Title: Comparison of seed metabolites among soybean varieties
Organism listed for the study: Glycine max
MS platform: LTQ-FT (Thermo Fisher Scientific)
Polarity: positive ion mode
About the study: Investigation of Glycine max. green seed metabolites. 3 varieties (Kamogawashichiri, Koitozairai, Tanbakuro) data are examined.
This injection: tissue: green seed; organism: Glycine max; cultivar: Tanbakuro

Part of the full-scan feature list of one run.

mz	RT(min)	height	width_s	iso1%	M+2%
609.267	1.23	1.6e3	74	-	-
810.391	1.23	1.3e3	22	71	-
199.029	1.23	7.6e2	22	-	-
378.016	1.27	1.8e3	117	-	-
641.272	1.27	7.9e2	59	-	-
235.176	1.37	1.8e3	40	-	-
610.234	1.41	8.0e2	45	-	-
1119.694	1.46	1.9e3	137	-	-
810.393	1.46	1.5e3	31	54	-
1118.855	1.50	9.3e2	48	-	-
1494.546	1.50	8.9e2	137	-	-
541.281	1.55	8.3e2	32	-	-
294.264	1.60	1.1e3	35	-	-
376.019	1.74	1.3e3	32	-	-
540.947	1.74	1.2e3	43	-	-
469.354	1.79	1.7e3	182	-	-
810.897	1.84	1.1e3	21	-	-
198.185	1.89	9.8e2	43	-	-
812.420	1.93	7.6e2	46	-	-
377.041	1.98	1.3e3	110	-	-
626.280	2.13	1.1e3	112	-	-
376.019	2.27	1.2e3	12	-	-
304.640	2.27	1.0e3	29	-	-
324.207	2.32	7.9e2	99	-	-
266.233	2.37	1.2e3	44	-	-
611.288	2.37	8.6e2	65	-	-
376.019	2.52	1.0e3	12	-	-
198.185	2.72	9.5e2	66	-	-
381.036	2.72	8.8e2	41	-	-
304.640	2.72	7.8e2	21	-	-
376.019	2.82	1.2e3	21	-	-
540.613	2.87	1.4e3	92	-	-
1118.772	2.92	1.4e3	21	-	-
552.356	2.92	8.3e2	27	-	-
378.016	2.97	1.3e3	51	-	-
436.343	2.97	1.2e3	56	-	-
540.947	3.02	1.5e3	30	-	-
376.019	3.07	1.3e3	15	-	-
304.642	3.07	9.0e2	24	-	-
381.036	3.21	8.2e2	45	-	-
